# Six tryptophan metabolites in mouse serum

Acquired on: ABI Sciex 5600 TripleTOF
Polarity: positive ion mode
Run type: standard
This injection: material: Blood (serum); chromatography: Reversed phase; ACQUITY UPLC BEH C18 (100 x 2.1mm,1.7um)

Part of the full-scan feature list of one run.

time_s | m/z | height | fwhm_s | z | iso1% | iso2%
784 | 241.1061 | 4.1e2 | 12 | - | - | -
784 | 338.1718 | 4.0e2 | 29 | - | - | -
784 | 307.1886 | 3.9e2 | 33 | - | - | -
786 | 816.5674 | 1.2e3 | 21 | - | - | -
786 | 783.0641 | 9.4e2 | 19 | - | - | -
786 | 806.0518 | 8.5e2 | 40 | - | - | -
786 | 475.2850 | 6.1e2 | 21 | - | - | -
786 | 731.5438 | 4.7e2 | 24 | - | - | -
786 | 423.2638 | 3.9e2 | 19 | - | - | -
789 | 865.5267 | 1.3e3 | 14 | - | - | -
789 | 421.2546 | 9.4e2 | 31 | - | - | -
789 | 652.3772 | 7.6e2 | 31 | - | - | -
789 | 754.5345 | 7.0e2 | 36 | - | - | -
789 | 295.2278 | 5.7e2 | 31 | - | - | -
789 | 489.3086 | 5.2e2 | 17 | - | - | -
789 | 397.7529 | 4.1e2 | 26 | - | - | -
791 | 790.0441 | 9.1e2 | 24 | - | - | -
791 | 480.2774 | 6.3e2 | 17 | - | - | -
791 | 353.2294 | 6.1e2 | 31 | - | - | -
791 | 108.0803 | 4.9e2 | 59 | - | - | -
794 | 293.2051 | 9.4e2 | 21 | - | - | -
794 | 419.2497 | 7.5e2 | 29 | - | - | -
794 | 770.0569 | 5.8e2 | 40 | - | - | -
796 | 543.3242 | 1.1e3 | 38 | - | - | -
796 | 408.7472 | 1.0e3 | 55 | - | - | -
796 | 126.9618 | 9.8e2 | 93 | - | - | -
796 | 650.4344 | 8.2e2 | 33 | - | - | -
796 | 271.1527 | 8.0e2 | 67 | - | - | -
796 | 422.7585 | 6.6e2 | 38 | - | - | -
796 | 803.0507 | 5.7e2 | 21 | - | - | -
798 | 765.5315 | 1.5e3 | 19 | - | - | -
798 | 319.1639 | 1.4e3 | 36 | - | - | -
798 | 866.5230 | 1.2e3 | 45 | - | - | -
798 | 797.5354 | 1.0e3 | 24 | - | - | -
798 | 777.5429 | 8.5e2 | 24 | - | - | -
798 | 904.4911 | 8.1e2 | 24 | - | - | -
798 | 905.4797 | 6.8e2 | 21 | - | - | -
801 | 846.5516 | 1.6e3 | 19 | - | - | -
801 | 337.2343 | 1.5e3 | 78 | - | - | -
801 | 876.5355 | 1.4e3 | 19 | - | - | -
801 | 566.3233 | 1.4e3 | 29 | - | - | -
801 | 524.2783 | 1.2e3 | 33 | - | - | -
801 | 849.5426 | 1.1e3 | 48 | - | - | -
801 | 730.5357 | 1.1e3 | 19 | - | - | -
801 | 874.5580 | 1.1e3 | 48 | 1 | 67 | -
801 | 822.5979 | 1.0e3 | 17 | - | - | -
801 | 882.4893 | 8.6e2 | 31 | - | - | -
803 | 769.5599 | 1.6e3 | 40 | - | - | -
803 | 862.4941 | 1.1e3 | 21 | - | - | -
803 | 429.3720 | 1.0e3 | 40 | - | - | -
803 | 821.5299 | 9.9e2 | 24 | - | - | -
803 | 98.9608 | 8.5e2 | 43 | - | - | -
803 | 404.2802 | 7.0e2 | 62 | - | - | -
803 | 504.2982 | 6.7e2 | 29 | - | - | -
806 | 739.5069 | 1.3e3 | 24 | - | - | -
806 | 445.3667 | 1.3e3 | 43 | - | - | -
806 | 880.4789 | 1.3e3 | 55 | - | - | -
806 | 418.7501 | 9.1e2 | 43 | - | - | -
806 | 800.0296 | 8.6e2 | 14 | - | - | -
806 | 502.3305 | 6.1e2 | 19 | - | - | -
808 | 782.0620 | 1.5e3 | 19 | - | - | -
808 | 403.2737 | 1.3e3 | 43 | - | - | -
808 | 881.4806 | 1.2e3 | 19 | - | - | -
808 | 781.0905 | 1.2e3 | 43 | - | - | -
808 | 920.5528 | 1.0e3 | 17 | - | - | -
808 | 529.3129 | 9.3e2 | 21 | - | - | -
808 | 418.2464 | 9.0e2 | 19 | - | - | -
808 | 339.2485 | 6.9e2 | 19 | - | - | -
810 | 904.4749 | 1.5e3 | 43 | - | - | -
810 | 876.5232 | 1.3e3 | 19 | - | - | -
813 | 590.3198 | 1.4e3 | 31 | - | - | -
813 | 385.2717 | 1.2e3 | 33 | - | - | -
813 | 606.3802 | 1.2e3 | 19 | - | - | -
813 | 762.5090 | 1.2e3 | 24 | - | - | -
813 | 524.2722 | 1.2e3 | 24 | - | - | -
813 | 597.3581 | 1.1e3 | 26 | - | - | -
813 | 800.5319 | 1.1e3 | 48 | - | - | -
813 | 812.0388 | 9.4e2 | 33 | - | - | -
813 | 844.5419 | 9.2e2 | 19 | - | - | -
813 | 304.1755 | 9.2e2 | 31 | - | - | -
815 | 786.5267 | 1.3e3 | 33 | - | - | -
815 | 937.5456 | 9.6e2 | 38 | - | - | -
815 | 362.1718 | 7.9e2 | 17 | - | - | -
817 | 799.0315 | 1.5e3 | 50 | 2 | 97 | -
817 | 953.5464 | 1.4e3 | 19 | - | - | -
817 | 363.1650 | 1.3e3 | 12 | - | - | -
817 | 664.4268 | 1.2e3 | 24 | - | - | -
817 | 892.5941 | 1.1e3 | 19 | - | - | -
817 | 730.5441 | 1.1e3 | 31 | - | - | -
817 | 824.5440 | 1.1e3 | 17 | - | - | -
817 | 802.0406 | 1.0e3 | 29 | - | - | -
817 | 281.2474 | 8.3e2 | 14 | - | - | -
817 | 958.5217 | 8.1e2 | 17 | - | - | -
820 | 518.3208 | 1.4e3 | 67 | - | - | -
820 | 652.3827 | 1.2e3 | 31 | - | - | -
820 | 810.5342 | 1.2e3 | 43 | - | - | -
820 | 853.5402 | 1.2e3 | 21 | - | - | -
820 | 948.5126 | 1.1e3 | 14 | - | - | -
822 | 764.5582 | 1.3e3 | 19 | - | - | -
822 | 845.5330 | 1.2e3 | 31 | - | - | -
822 | 793.0513 | 1.2e3 | 62 | - | - | -
822 | 924.5010 | 1.1e3 | 17 | - | - | -
822 | 408.2478 | 9.9e2 | 43 | - | - | -
825 | 917.5233 | 1.5e3 | 38 | - | - | -
825 | 851.5832 | 1.5e3 | 14 | - | - | -
825 | 762.5759 | 1.4e3 | 14 | - | - | -
825 | 331.2096 | 1.4e3 | 48 | - | - | -
825 | 505.3474 | 1.2e3 | 112 | - | - | -
825 | 860.6008 | 1.1e3 | 24 | - | - | -
825 | 419.2552 | 1.1e3 | 31 | - | - | -
825 | 820.4691 | 9.0e2 | 17 | - | - | -
825 | 297.2434 | 8.2e2 | 48 | - | - | -
827 | 898.5729 | 1.4e3 | 21 | - | - | -
827 | 718.5262 | 1.3e3 | 36 | - | - | -
827 | 876.4844 | 1.3e3 | 19 | - | - | -
827 | 842.5900 | 1.3e3 | 36 | - | - | -
827 | 406.7439 | 1.3e3 | 50 | - | - | -
827 | 250.1768 | 1.1e3 | 36 | - | - | -
827 | 335.2178 | 9.6e2 | 17 | - | - | -
827 | 182.9611 | 8.9e2 | 24 | - | - | -
829 | 790.4575 | 1.6e3 | 24 | - | - | -
829 | 403.7789 | 1.4e3 | 83 | - | - | -
829 | 658.3679 | 1.4e3 | 12 | - | - | -
829 | 126.9613 | 1.3e3 | 31 | - | - | -
829 | 962.5574 | 1.3e3 | 31 | - | - | -
829 | 848.6124 | 1.2e3 | 19 | - | - | -
829 | 882.5767 | 1.0e3 | 17 | - | - | -
832 | 803.5521 | 1.5e3 | 14 | - | - | -
832 | 864.5157 | 1.4e3 | 52 | - | - | -
832 | 83.9964 | 1.4e3 | 268 | - | - | -
832 | 734.5527 | 1.3e3 | 40 | - | - | -
832 | 908.5876 | 1.2e3 | 48 | - | - | -
832 | 297.2418 | 8.4e2 | 36 | - | - | -
832 | 319.2223 | 8.2e2 | 19 | - | - | -
832 | 418.2534 | 7.9e2 | 21 | - | - | -
834 | 662.4035 | 1.5e3 | 50 | - | - | -
834 | 756.1501 | 1.4e3 | 17 | - | - | -
834 | 798.5269 | 1.3e3 | 17 | - | - | -
834 | 398.2572 | 1.2e3 | 26 | - | - | -
836 | 690.3970 | 1.4e3 | 33 | - | - | -
836 | 753.5691 | 1.2e3 | 19 | - | - | -
836 | 871.6075 | 1.1e3 | 57 | - | - | -
836 | 910.5400 | 8.0e2 | 19 | - | - | -
839 | 912.5447 | 1.5e3 | 24 | - | - | -
839 | 754.5585 | 1.5e3 | 19 | - | - | -
839 | 782.0693 | 1.4e3 | 29 | - | - | -
839 | 620.3887 | 1.3e3 | 12 | - | - | -
839 | 793.5519 | 1.3e3 | 31 | - | - | -
839 | 436.2558 | 1.1e3 | 55 | - | - | -
839 | 700.4140 | 1.0e3 | 33 | - | - | -
839 | 806.0477 | 9.9e2 | 17 | - | - | -
839 | 907.5705 | 9.7e2 | 50 | - | - | -
839 | 632.3916 | 9.3e2 | 62 | - | - | -
839 | 696.4088 | 8.6e2 | 24 | - | - | -
841 | 796.5488 | 1.6e3 | 71 | - | - | -
841 | 421.7543 | 1.5e3 | 50 | - | - | -
841 | 864.5641 | 1.4e3 | 36 | - | - | -
841 | 652.3968 | 1.2e3 | 21 | - | - | -
841 | 738.4317 | 1.2e3 | 59 | - | - | -
841 | 403.2749 | 1.1e3 | 62 | - | - | -
841 | 692.4523 | 1.1e3 | 21 | - | - | -
841 | 868.5883 | 1.1e3 | 21 | - | - | -
841 | 894.6032 | 1.0e3 | 21 | - | - | -
841 | 994.5512 | 9.1e2 | 102 | - | - | -
841 | 530.3218 | 8.8e2 | 43 | - | - | -
841 | 108.0801 | 5.8e2 | 21 | - | - | -
844 | 391.2834 | 1.6e3 | 67 | - | - | -
844 | 762.5823 | 1.6e3 | 21 | - | - | -
844 | 407.7443 | 1.3e3 | 31 | - | - | -
844 | 898.5532 | 1.2e3 | 17 | - | - | -
844 | 84.9945 | 6.8e2 | 29 | - | - | -
846 | 412.2759 | 1.3e3 | 19 | - | - | -
846 | 960.5405 | 1.2e3 | 19 | - | - | -
846 | 920.5541 | 1.1e3 | 36 | - | - | -
846 | 506.3551 | 9.9e2 | 31 | - | - | -
846 | 860.6159 | 9.3e2 | 17 | - | - | -
846 | 980.5727 | 7.5e2 | 24 | - | - | -
848 | 815.5590 | 1.6e3 | 78 | - | - | -
848 | 900.5210 | 1.5e3 | 40 | - | - | -
848 | 452.3187 | 1.5e3 | 14 | - | - | -
848 | 865.5666 | 1.4e3 | 45 | - | - | -
848 | 893.5913 | 1.2e3 | 52 | - | - | -
848 | 890.5722 | 1.0e3 | 19 | - | - | -
848 | 708.4136 | 1.0e3 | 17 | - | - | -
848 | 948.5160 | 7.7e2 | 14 | - | - | -
848 | 184.9840 | 6.5e2 | 26 | - | - | -
851 | 896.5581 | 1.6e3 | 81 | - | - | -
851 | 730.4320 | 1.4e3 | 10 | - | - | -
851 | 609.3942 | 1.2e3 | 29 | - | - | -
851 | 899.5702 | 1.0e3 | 24 | - | - | -
851 | 404.2778 | 1.0e3 | 14 | - | - | -
851 | 798.0278 | 6.5e2 | 24 | - | - | -
851 | 765.5590 | 6.3e2 | 29 | - | - | -
853 | 928.5481 | 1.5e3 | 19 | - | - | -
853 | 422.7560 | 1.5e3 | 10 | - | - | -
853 | 811.0299 | 1.5e3 | 76 | - | - | -
853 | 420.2504 | 1.4e3 | 124 | - | - | -
853 | 672.3827 | 1.2e3 | 17 | - | - | -
855 | 480.3073 | 1.6e3 | 40 | - | - | -
855 | 652.4200 | 1.2e3 | 76 | - | - | -
855 | 814.0434 | 1.0e3 | 67 | - | - | -
855 | 745.4475 | 8.3e2 | 17 | - | - | -
855 | 792.0488 | 7.3e2 | 17 | - | - | -
855 | 874.5428 | 6.0e2 | 17 | - | - | -
858 | 397.7537 | 1.5e3 | 76 | - | - | -
858 | 427.3138 | 1.3e3 | 19 | - | - | -
858 | 770.4637 | 1.2e3 | 36 | - | - | -
858 | 665.4275 | 8.4e2 | 17 | - | - | -
858 | 743.5782 | 8.1e2 | 52 | - | - | -
858 | 705.4178 | 7.3e2 | 24 | - | - | -
860 | 836.6027 | 1.5e3 | 55 | 1 | 45 | -
860 | 797.5302 | 1.5e3 | 29 | - | - | -
860 | 690.4346 | 1.2e3 | 59 | - | - | -
860 | 805.0515 | 9.0e2 | 81 | - | - | -
860 | 392.2286 | 8.8e2 | 76 | - | - | -
860 | 497.3459 | 6.8e2 | 12 | - | - | -
860 | 660.4218 | 5.8e2 | 17 | - | - | -
863 | 806.4486 | 1.5e3 | 14 | - | - | -
863 | 499.3155 | 1.5e3 | 10 | - | - | -
863 | 863.5136 | 1.1e3 | 62 | - | - | -
863 | 895.6086 | 9.5e2 | 21 | - | - | -
863 | 766.4402 | 8.7e2 | 19 | - | - | -
863 | 827.5927 | 8.6e2 | 45 | - | - | -
863 | 809.4618 | 8.4e2 | 24 | - | - | -
865 | 477.3070 | 1.2e3 | 10 | - | - | -
865 | 865.5883 | 1.2e3 | 24 | - | - | -
865 | 484.3832 | 1.1e3 | 14 | - | - | -
865 | 506.3618 | 1.1e3 | 17 | - | - | -
865 | 755.5417 | 1.1e3 | 45 | - | - | -
865 | 803.5959 | 1.1e3 | 31 | - | - | -
865 | 418.7458 | 1.0e3 | 59 | 2 | 78 | -
865 | 480.2785 | 9.8e2 | 14 | - | - | -
865 | 694.4288 | 9.3e2 | 40 | - | - | -
865 | 363.1630 | 8.7e2 | 57 | - | - | -
865 | 865.5036 | 6.9e2 | 19 | - | - | -
867 | 701.5618 | 1.3e3 | 36 | - | - | -
867 | 852.5947 | 1.2e3 | 43 | - | - | -
867 | 782.0898 | 1.2e3 | 29 | - | - | -
867 | 339.1640 | 1.1e3 | 128 | - | - | -
867 | 764.5224 | 1.1e3 | 71 | - | - | -
867 | 398.2557 | 8.0e2 | 31 | - | - | -
867 | 964.5614 | 6.9e2 | 24 | - | - | -
867 | 649.4271 | 5.3e2 | 14 | - | - | -
870 | 903.5479 | 1.5e3 | 26 | - | - | -
870 | 812.0396 | 1.4e3 | 64 | - | - | -
870 | 905.5545 | 1.2e3 | 38 | - | - | -
870 | 928.5532 | 1.0e3 | 29 | - | - | -
870 | 404.2828 | 8.0e2 | 48 | - | - | -
870 | 792.4500 | 6.6e2 | 29 | - | - | -
872 | 810.5272 | 1.2e3 | 24 | - | - | -
872 | 672.4191 | 1.0e3 | 48 | - | - | -
872 | 469.3598 | 4.0e2 | 29 | - | - | -
874 | 864.5886 | 1.4e3 | 14 | - | - | -
874 | 842.5733 | 1.4e3 | 17 | - | - | -
874 | 916.5232 | 1.1e3 | 40 | - | - | -
874 | 887.5456 | 1.1e3 | 26 | - | - | -
874 | 395.2202 | 1.0e3 | 14 | - | - | -
874 | 736.4441 | 8.1e2 | 64 | - | - | -
874 | 944.5464 | 8.1e2 | 50 | - | - | -
874 | 700.4161 | 7.9e2 | 26 | - | - | -
874 | 405.7458 | 7.5e2 | 14 | - | - | -
874 | 630.3753 | 7.4e2 | 33 | - | - | -
874 | 886.4924 | 6.5e2 | 19 | - | - | -
877 | 719.4381 | 1.1e3 | 24 | - | - | -
877 | 980.5692 | 1.0e3 | 36 | - | - | -
877 | 407.2447 | 6.1e2 | 17 | - | - | -
877 | 882.4841 | 6.0e2 | 19 | - | - | -
877 | 319.1590 | 5.4e2 | 17 | - | - | -
879 | 795.5668 | 1.1e3 | 55 | - | - | -
879 | 388.2526 | 5.6e2 | 24 | - | - | -
882 | 892.5272 | 8.7e2 | 26 | - | - | -
882 | 858.5159 | 6.4e2 | 29 | - | - | -
882 | 477.3138 | 6.3e2 | 17 | - | - | -
882 | 914.5629 | 5.4e2 | 19 | - | - | -
884 | 864.5181 | 1.2e3 | 26 | - | - | -
884 | 424.2704 | 1.2e3 | 59 | - | - | -
884 | 421.2524 | 1.2e3 | 21 | - | - | -
884 | 936.5363 | 9.3e2 | 36 | - | - | -
884 | 889.5643 | 9.0e2 | 19 | 1 | 88 | -
884 | 215.1259 | 5.8e2 | 14 | - | - | -
884 | 392.2862 | 4.8e2 | 19 | - | - | -
886 | 885.5269 | 8.1e2 | 36 | - | - | -
886 | 866.5214 | 7.1e2 | 21 | - | - | -
886 | 385.3469 | 5.9e2 | 24 | - | - | -
889 | 636.4257 | 1.4e3 | 67 | - | - | -
889 | 620.3924 | 1.1e3 | 12 | - | - | -
889 | 910.5288 | 8.2e2 | 19 | - | - | -
889 | 433.2566 | 6.4e2 | 26 | - | - | -
889 | 416.2815 | 5.9e2 | 33 | - | - | -
889 | 441.2114 | 4.3e2 | 14 | - | - | -
891 | 896.5446 | 1.5e3 | 29 | - | - | -
891 | 866.5127 | 1.3e3 | 24 | - | - | -
891 | 884.5126 | 1.1e3 | 14 | - | - | -
891 | 283.2633 | 7.2e2 | 38 | - | - | -
891 | 912.5545 | 6.1e2 | 31 | - | - | -
891 | 425.3115 | 4.6e2 | 17 | - | - | -
891 | 480.2764 | 3.6e2 | 12 | - | - | -
893 | 663.4412 | 1.1e3 | 19 | - | - | -
893 | 935.5240 | 1.1e3 | 24 | - | - | -
893 | 842.5176 | 6.8e2 | 19 | - | - | -
896 | 880.5553 | 1.4e3 | 40 | - | - | -
896 | 436.2607 | 8.7e2 | 21 | - | - | -
896 | 810.5377 | 8.7e2 | 24 | - | - | -
896 | 726.4358 | 6.4e2 | 26 | - | - | -
896 | 925.5274 | 6.3e2 | 19 | - | - | -
898 | 271.2633 | 1.3e3 | 33 | - | - | -
898 | 744.4392 | 1.0e3 | 19 | - | - | -
898 | 817.0499 | 9.4e2 | 36 | - | - | -
898 | 298.3115 | 7.2e2 | 19 | - | - | -
898 | 758.4635 | 6.2e2 | 29 | - | - | -
901 | 873.5512 | 1.2e3 | 43 | - | - | -
901 | 686.4026 | 1.1e3 | 36 | - | - | -
901 | 892.5885 | 1.1e3 | 19 | - | - | -
901 | 739.5372 | 9.3e2 | 14 | - | - | -
901 | 889.5527 | 8.5e2 | 17 | - | - | -
901 | 837.5532 | 8.4e2 | 24 | - | - | -
901 | 805.6155 | 7.6e2 | 45 | - | - | -
901 | 786.4975 | 7.0e2 | 26 | - | - | -
901 | 759.4691 | 6.3e2 | 17 | - | - | -
903 | 732.4460 | 1.5e3 | 95 | - | - | -
903 | 881.5690 | 1.2e3 | 21 | - | - | -
903 | 873.5320 | 7.2e2 | 31 | - | - | -
903 | 404.7796 | 6.5e2 | 17 | - | - | -
903 | 84.9943 | 5.2e2 | 40 | - | - | -
905 | 665.4201 | 1.2e3 | 76 | - | - | -
905 | 644.3896 | 1.1e3 | 17 | - | - | -
905 | 811.5301 | 1.0e3 | 76 | - | - | -
905 | 751.5750 | 8.9e2 | 19 | - | - | -
908 | 679.4366 | 1.5e3 | 19 | - | - | -
908 | 525.3741 | 1.3e3 | 71 | - | - | -
908 | 654.4341 | 1.2e3 | 17 | - | - | -
908 | 480.3349 | 1.1e3 | 33 | - | - | -
908 | 882.4991 | 9.7e2 | 24 | - | - | -
908 | 931.5759 | 5.6e2 | 24 | - | - | -
910 | 803.5492 | 1.1e3 | 33 | - | - | -
910 | 431.2583 | 9.8e2 | 50 | - | - | -
910 | 756.4705 | 8.4e2 | 24 | - | - | -
910 | 721.5596 | 7.2e2 | 14 | - | - | -
910 | 108.0805 | 5.3e2 | 50 | - | - | -
912 | 783.6429 | 1.5e3 | 17 | - | - | -
912 | 796.5845 | 1.3e3 | 40 | - | - | -
912 | 789.5423 | 1.1e3 | 21 | - | - | -
912 | 762.5809 | 1.1e3 | 26 | - | - | -
912 | 944.5546 | 1.0e3 | 21 | - | - | -
912 | 705.4526 | 9.5e2 | 31 | - | - | -
912 | 626.4017 | 8.4e2 | 59 | - | - | -
912 | 789.0292 | 6.4e2 | 38 | - | - | -
915 | 609.3952 | 1.3e3 | 55 | - | - | -
915 | 779.5494 | 1.1e3 | 17 | - | - | -
915 | 756.4895 | 1.1e3 | 26 | - | - | -
915 | 808.4607 | 1.1e3 | 59 | - | - | -
915 | 744.4752 | 9.8e2 | 12 | - | - | -
915 | 747.4561 | 9.2e2 | 14 | - | - | -
915 | 60.0442 | 7.1e2 | 114 | - | - | -
917 | 900.5214 | 1.5e3 | 36 | - | - | -
917 | 806.4690 | 1.1e3 | 24 | - | - | -
917 | 436.2558 | 1.1e3 | 50 | - | - | -
917 | 435.7696 | 9.9e2 | 67 | - | - | -
917 | 908.5843 | 9.5e2 | 21 | - | - | -
920 | 820.5380 | 1.6e3 | 26 | - | - | -
920 | 762.5039 | 1.4e3 | 21 | - | - | -
920 | 599.5016 | 1.2e3 | 26 | - | - | -
920 | 299.2945 | 1.1e3 | 45 | - | - | -
920 | 796.5152 | 1.1e3 | 26 | - | - | -
920 | 848.6116 | 1.0e3 | 19 | - | - | -
920 | 505.3422 | 9.1e2 | 21 | - | - | -
920 | 852.6064 | 8.8e2 | 33 | - | - | -
922 | 746.5698 | 1.3e3 | 26 | - | - | -
922 | 862.5458 | 1.3e3 | 31 | - | - | -
922 | 385.3468 | 1.1e3 | 19 | - | - | -
922 | 623.4121 | 1.1e3 | 48 | - | - | -
922 | 676.4176 | 1.0e3 | 31 | - | - | -
922 | 866.5216 | 9.6e2 | 12 | - | - | -
924 | 892.5332 | 1.5e3 | 31 | - | - | -
924 | 445.3665 | 1.3e3 | 59 | - | - | -
924 | 867.5790 | 1.3e3 | 88 | - | - | -
924 | 717.4556 | 1.3e3 | 10 | - | - | -
924 | 928.4844 | 1.1e3 | 43 | - | - | -
924 | 788.5270 | 1.1e3 | 19 | - | - | -
924 | 913.5250 | 1.1e3 | 29 | - | - | -
924 | 897.5696 | 9.6e2 | 19 | - | - | -
924 | 865.5787 | 9.4e2 | 21 | - | - | -
927 | 905.5570 | 1.4e3 | 21 | - | - | -
927 | 649.4289 | 1.3e3 | 14 | - | - | -
927 | 738.5442 | 1.3e3 | 43 | - | - | -
927 | 680.4293 | 1.2e3 | 17 | - | - | -
927 | 800.5240 | 8.3e2 | 14 | - | - | -
927 | 98.9608 | 8.0e2 | 109 | - | - | -
927 | 331.2088 | 6.9e2 | 12 | - | - | -
929 | 891.5350 | 1.3e3 | 17 | - | - | -
929 | 778.5739 | 1.2e3 | 29 | - | - | -
929 | 635.4155 | 1.2e3 | 26 | - | - | -
929 | 819.5617 | 1.2e3 | 17 | - | - | -
929 | 802.0303 | 7.7e2 | 14 | - | - | -
931 | 315.1772 | 1.3e3 | 29 | - | - | -
931 | 936.5399 | 1.1e3 | 21 | - | - | -
931 | 631.4512 | 9.8e2 | 21 | - | - | -
931 | 108.0803 | 7.0e2 | 14 | - | - | -
934 | 812.5118 | 1.6e3 | 29 | - | - | -
934 | 430.3765 | 1.5e3 | 48 | - | - | -
